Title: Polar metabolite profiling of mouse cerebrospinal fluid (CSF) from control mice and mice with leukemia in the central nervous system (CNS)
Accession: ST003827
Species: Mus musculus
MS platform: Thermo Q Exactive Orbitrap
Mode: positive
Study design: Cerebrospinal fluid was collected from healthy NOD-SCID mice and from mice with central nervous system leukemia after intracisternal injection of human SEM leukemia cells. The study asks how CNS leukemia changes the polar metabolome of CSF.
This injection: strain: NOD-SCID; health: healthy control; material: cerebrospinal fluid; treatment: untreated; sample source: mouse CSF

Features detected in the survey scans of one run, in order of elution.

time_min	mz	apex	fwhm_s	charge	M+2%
10.48	113.023	6.1e5	25	-	-
10.48	400.086	5.8e5	16	-	-
10.48	181.060	4.9e5	72	-	-
10.48	285.071	4.8e5	19	-	-
10.48	173.044	4.6e5	11	-	-
10.48	323.107	3.9e5	24	-	-
10.48	249.059	3.6e5	13	-	-
10.48	196.081	3.2e5	24	-	-
10.48	233.084	3.1e5	24	-	-
10.48	367.133	3.1e5	32	-	-
10.48	176.082	2.9e5	52	-	-
10.48	312.071	2.9e5	41	-	-
10.48	370.076	2.7e5	89	-	-
10.48	313.051	2.3e5	11	-	-
10.48	472.108	2.2e5	25	-	-
10.48	315.081	2.1e5	10	-	-
10.51	248.076	2.3e6	35	1	-
10.51	290.086	2.0e6	33	-	-
10.51	337.087	2.0e6	14	-	-
10.51	296.097	1.5e6	72	-	-
10.51	324.092	1.5e6	56	-	-
10.51	260.196	1.5e6	17	-	-
10.51	146.045	1.4e6	29	-	-
10.51	226.055	1.1e6	13	-	-
10.51	214.071	1.0e6	52	-	-
10.51	130.086	9.4e5	29	-	-
10.51	392.118	9.4e5	45	-	-
10.51	360.092	9.2e5	99	-	-
10.51	396.113	9.1e5	73	-	-
10.51	289.052	8.5e5	13	-	-
10.51	258.060	8.5e5	86	-	-
10.51	360.112	5.9e5	21	-	-
10.51	173.055	5.8e5	22	-	-
10.51	340.063	5.2e5	16	-	-
10.51	372.091	4.7e5	76	-	-
10.51	317.097	4.3e5	91	-	-
10.51	411.053	4.2e5	13	-	-
10.51	439.019	4.2e5	10	-	-
10.51	444.078	3.8e5	10	-	-
10.51	178.050	3.8e5	35	-	-
10.51	254.065	3.7e5	49	-	-
10.51	309.100	3.5e5	33	-	-
10.51	300.082	3.2e5	8	-	-
10.51	227.066	3.1e5	67	-	-
10.51	152.070	2.7e5	25	-	-
10.51	316.102	2.6e5	19	-	-
10.51	441.035	2.6e5	6	-	-
10.51	444.134	2.5e5	16	-	-
10.51	109.076	2.3e5	25	-	-
10.51	136.039	2.2e5	43	-	-
10.53	235.092	2.2e6	14	-	-
10.53	261.071	1.8e6	16	-	-
10.53	164.055	1.6e6	13	-	-
10.53	208.081	8.1e5	41	-	-
10.53	217.081	7.7e5	19	-	-
10.53	224.055	4.8e5	45	-	-
10.53	241.030	4.1e5	8	-	-
10.53	170.081	3.2e5	60	-	-
10.56	371.060	1.3e6	19	-	-
10.56	151.086	7.8e5	37	-	-
10.56	180.065	4.3e5	25	-	-
10.56	375.102	3.5e5	38	-	-
10.56	389.118	3.0e5	17	-	-
10.59	232.081	2.4e6	45	-	-
10.59	291.082	1.7e6	13	-	-
10.59	158.045	1.5e6	68	-	-
10.59	366.102	1.3e6	35	-	-
10.59	195.076	1.3e6	38	-	-
10.59	354.102	9.1e5	38	-	-
10.59	398.128	8.4e5	30	-	-
10.59	410.128	8.3e5	43	-	-
10.59	194.044	6.0e5	24	-	-
10.59	251.040	5.2e5	11	-	-
10.59	116.126	3.5e5	84	-	-
10.59	449.090	3.2e5	29	-	-
10.59	288.118	2.8e5	8	-	-
10.59	243.049	2.6e5	10	-	-
10.59	156.085	2.3e5	14	-	-
10.61	212.055	2.5e6	19	-	-
10.61	304.102	1.7e6	83	-	-
10.61	168.029	6.7e5	14	-	-
10.61	206.113	5.6e5	21	-	-
10.61	307.065	4.8e5	21	-	-
10.61	405.113	3.7e5	17	-	-
10.61	193.060	3.4e5	116	-	-
10.61	416.081	3.1e5	81	-	-
10.61	261.107	2.7e5	14	-	-
10.61	329.047	2.7e5	6	-	-
10.61	237.079	2.5e5	21	-	-
10.64	142.026	2.4e6	13	-	-
10.64	141.138	1.7e6	254	-	-
10.64	186.039	1.1e6	51	-	-
10.64	230.077	5.2e5	13	-	-
10.64	210.076	4.6e5	17	-	-
10.64	496.129	2.6e5	73	-	-
10.64	144.157	2.3e5	24	-	-
10.64	442.097	2.0e5	17	-	-
10.64	388.144	1.9e5	14	-	-
10.67	128.034	2.1e6	83	-	-
10.67	201.050	1.4e6	14	-	-
10.67	244.045	1.3e6	19	-	-
10.67	182.044	7.3e5	24	-	-
10.67	393.113	7.1e5	16	-	-
10.67	362.107	6.9e5	115	-	-
10.67	434.128	5.9e5	51	-	-
10.67	333.092	5.2e5	30	-	-
10.67	247.128	5.1e5	8	-	-
10.67	140.034	4.6e5	72	-	-
10.67	480.134	4.6e5	41	-	-
10.67	338.118	3.6e5	37	-	-
10.67	276.155	3.4e5	10	-	-
10.67	164.008	3.3e5	6	-	-
10.67	247.139	3.2e5	11	-	-
10.67	431.383	3.0e5	11	-	-
10.67	350.071	3.0e5	14	-	-
10.67	219.133	3.0e5	8	-	-
10.67	140.070	2.9e5	51	-	-
10.67	412.144	2.6e5	14	-	-
10.67	208.060	2.1e5	13	-	-
10.69	184.108	1.5e6	80	-	-
10.69	196.060	6.6e5	57	-	-
10.69	424.144	5.7e5	29	-	-
10.69	367.076	4.3e5	17	-	-
10.69	337.123	4.2e5	52	-	-
10.69	144.102	3.8e5	8	-	-
10.69	183.040	2.7e5	27	-	-
10.69	430.118	2.3e5	14	-	-
10.72	316.065	7.3e5	27	-	-
10.72	425.092	2.7e5	25	-	-
10.75	379.086	3.5e5	62	-	-
10.77	328.086	1.6e6	13	-	-
10.77	390.102	1.0e6	70	-	-
10.77	454.155	8.1e5	21	-	-
10.77	365.118	6.7e5	45	-	-
10.77	205.154	6.4e5	16	-	-
10.77	426.123	6.3e5	48	-	-
10.77	335.096	6.1e5	37	-	-
10.77	333.042	5.4e5	18	-	-
10.77	270.060	4.5e5	40	-	-
10.77	207.061	4.3e5	43	-	-
10.77	342.081	4.3e5	64	-	-
10.77	198.039	3.7e5	32	-	-
10.77	250.055	3.4e5	37	-	-
10.77	414.102	3.3e5	41	-	-
10.77	460.107	3.1e5	62	-	-
10.77	167.045	2.6e5	78	-	-
10.77	183.029	2.4e5	13	-	-
10.77	214.098	2.1e5	11	-	-
10.77	452.103	2.1e5	8	-	-
10.77	343.065	1.9e5	18	-	-
10.80	272.076	1.8e6	46	1	-
10.80	391.086	1.6e6	21	-	-
10.80	306.081	1.5e6	40	-	-
10.80	356.118	1.0e6	18	-	-
10.80	387.091	9.9e5	57	-	-
10.80	335.072	7.3e5	13	-	-
10.80	402.102	6.0e5	60	-	-
10.80	414.123	4.1e5	67	-	-
10.80	266.149	4.0e5	21	-	-
10.80	358.075	3.7e5	113	-	-
10.80	468.134	3.5e5	107	-	-
10.80	262.055	3.3e5	70	-	-
10.80	353.118	2.6e5	38	-	-
10.80	351.091	2.5e5	6	-	-
10.80	261.060	2.4e5	13	-	-
10.80	373.075	2.2e5	13	-	-
10.83	420.112	1.1e6	56	-	-
10.83	334.076	8.8e5	88	-	-
10.83	208.045	5.7e5	96	-	-
10.83	353.107	3.7e5	40	-	-
10.83	431.079	3.5e5	41	-	-
10.83	357.081	3.2e5	83	-	-
10.83	464.138	2.7e5	16	-	-
10.83	349.087	2.6e5	35	-	-
10.83	369.054	2.4e5	6	-	-
10.83	309.092	2.4e5	13	-	-
10.83	345.092	2.3e5	32	-	-
10.85	347.071	1.8e6	16	1	-
10.85	319.076	6.4e5	18	-	-
10.85	268.044	4.0e5	29	-	-
10.85	466.118	4.0e5	94	-	-
10.85	333.081	3.5e5	10	-	-
10.85	361.075	3.4e5	65	-	-
10.85	238.055	3.3e5	21	-	-
10.85	442.155	3.2e5	18	-	-
10.85	253.102	3.1e5	21	-	-
10.85	490.118	2.7e5	69	-	-
10.85	103.086	2.3e5	14	-	-
10.88	199.107	2.3e6	49	1	-
10.88	307.113	2.3e5	6	-	-
10.91	249.107	1.9e6	6	-	-
10.91	197.092	9.9e5	99	-	-
10.91	259.092	8.9e5	8	-	-
10.91	229.118	7.3e5	54	-	-
10.91	295.113	6.0e5	19	-	-
10.91	241.081	5.9e5	6	-	-
10.91	324.128	5.9e5	10	-	-
10.91	379.133	3.3e5	22	-	-
10.91	303.118	3.2e5	11	-	-
10.91	405.112	3.2e5	45	-	-
